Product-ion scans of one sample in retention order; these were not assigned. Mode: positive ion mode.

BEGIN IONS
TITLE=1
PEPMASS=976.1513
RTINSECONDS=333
141.0658 100
187.0687 89
183.1496 82
159.0845 56
284.1223 47
120.0785 46
233.1252 44
976.1604 43
175.1069 43
130.0672 39
136.0737 26
160.0904 25
226.1167 23
318.1411 21
211.1204 20
929.1365 20
435.2263 20
163.0607 20
240.0978 20
280.1576 20
336.1586 19
971.6931 19
115.0851 19
903.4503 19
971.9008 19
94.0738 19
211.1462 19
813.9727 19
END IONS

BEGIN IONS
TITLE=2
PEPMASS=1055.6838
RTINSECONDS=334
563.2241 100
1055.6919 96
377.1531 95
110.0717 85
159.0901 84
564.2220 39
324.1286 38
1051.9587 31
1026.6498 30
147.0411 29
378.1680 29
349.1603 27
448.1937 27
139.0538 26
293.0978 26
223.0655 26
1052.4602 25
332.1313 24
1026.4309 24
181.1071 23
1051.1633 23
239.1109 21
759.0770 21
129.0641 21
213.0945 20
429.2931 20
147.0869 19
1051.4103 19
END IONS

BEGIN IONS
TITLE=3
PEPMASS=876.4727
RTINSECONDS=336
876.4720 100
293.1055 11
159.0894 9
185.1659 9
215.1473 8
114.0714 8
640.8224 7
345.1938 7
268.1676 7
213.1611 7
282.1528 7
175.1125 7
325.1173 6
86.0941 6
319.0561 6
842.7048 6
309.2227 6
477.1488 6
604.8060 6
267.0941 6
136.0708 6
520.7981 6
230.1335 5
321.0074 5
116.0721 5
563.2300 5
104.0650 5
212.1348 5
END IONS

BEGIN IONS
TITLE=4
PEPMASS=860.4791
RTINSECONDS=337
860.4764 100
183.1520 3
762.4493 3
323.0886 2
159.0937 2
293.0887 2
330.1161 2
147.0426 2
582.1713 2
116.0677 2
852.4410 2
377.1518 2
295.0962 2
317.0635 2
503.2137 2
179.0917 2
532.3137 2
110.0730 2
120.0776 2
309.1177 2
563.2186 2
855.5410 2
302.1566 2
509.1512 2
226.1226 2
487.2538 2
110.0951 2
178.1023 2
END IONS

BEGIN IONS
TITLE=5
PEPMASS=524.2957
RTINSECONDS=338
398.3414 100
399.3440 38
85.0286 10
129.0534 6
97.0302 6
127.0361 6
145.0471 6
400.3481 5
453.7410 4
147.0633 4
454.7419 4
163.0562 3
365.1138 3
222.0804 3
91.0608 2
111.0547 2
109.0297 2
112.0501 2
141.1057 2
84.0465 2
429.1545 2
445.7398 2
103.0593 2
111.0840 2
98.0952 2
115.0448 2
404.0084 2
407.1933 2
END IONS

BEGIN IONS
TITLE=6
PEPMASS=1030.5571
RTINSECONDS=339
1030.5542 100
148.0529 5
249.1021 5
397.3221 3
429.2410 3
147.0394 3
601.2656 3
83.0122 3
126.0570 3
221.1025 3
435.1575 3
127.0412 3
177.0688 3
198.0837 3
1014.9434 3
719.4304 3
372.2159 2
610.6140 2
110.0711 2
183.1554 2
1023.6403 2
293.1091 2
637.0474 2
1023.7802 2
317.0799 2
292.1335 2
626.8209 2
111.0463 2
END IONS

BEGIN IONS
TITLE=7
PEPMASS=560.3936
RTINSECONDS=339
560.3919 100
558.3793 20
85.0329 11
219.1331 8
527.7587 6
546.7040 6
87.0568 6
410.2348 6
109.0294 5
313.1754 5
312.1664 5
159.0930 5
185.1710 5
255.2155 5
99.1033 5
255.1551 5
127.0365 5
161.1345 5
112.0869 4
166.0666 4
293.1539 4
98.0924 4
147.1205 4
506.2668 4
138.1010 4
166.0846 4
227.1821 4
453.2716 4
END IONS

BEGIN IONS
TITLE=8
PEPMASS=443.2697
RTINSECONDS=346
398.3411 100
399.3435 30
400.3463 6
85.0309 4
129.0547 3
98.0974 2
97.0287 1
380.3358 1
END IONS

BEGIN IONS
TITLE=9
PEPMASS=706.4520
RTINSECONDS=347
706.4516 100
704.4403 1
END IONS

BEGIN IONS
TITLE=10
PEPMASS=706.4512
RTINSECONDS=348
706.4507 100
706.6232 1
706.5776 1
706.3025 1
END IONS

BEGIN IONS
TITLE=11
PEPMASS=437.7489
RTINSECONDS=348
398.3412 100
399.3432 46
437.7490 14
129.0531 13
400.3522 11
85.0307 9
147.0617 9
98.0967 8
127.0413 4
380.3275 4
401.3586 4
111.0431 4
237.0245 3
87.0495 3
112.9910 3
171.0655 3
143.0011 3
126.1309 3
153.0559 3
98.9795 3
201.0077 3
147.1148 3
83.0486 3
95.0845 3
308.6769 3
374.1255 2
221.0143 2
223.9782 2
END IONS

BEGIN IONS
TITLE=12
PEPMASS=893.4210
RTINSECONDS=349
227.2004 100
163.0598 96
145.0491 74
325.1117 45
209.1893 32
127.0380 27
191.1785 13
85.0301 13
289.0923 12
228.2062 12
326.1137 10
210.1927 9
271.0772 8
868.5047 6
852.5143 6
91.0396 6
128.0413 5
109.0255 5
245.2096 5
116.0700 5
146.0511 5
199.0674 4
389.2432 4
145.1593 4
109.0443 4
246.2097 4
164.0676 4
98.0315 4
END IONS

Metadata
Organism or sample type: Solanum tuberosum
Mass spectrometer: maXis Impact
Flesh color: Purple
Treatment: raw (unprocessed)
Material: potato tuber
Method: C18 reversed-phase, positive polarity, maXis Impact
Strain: All Blue
Project: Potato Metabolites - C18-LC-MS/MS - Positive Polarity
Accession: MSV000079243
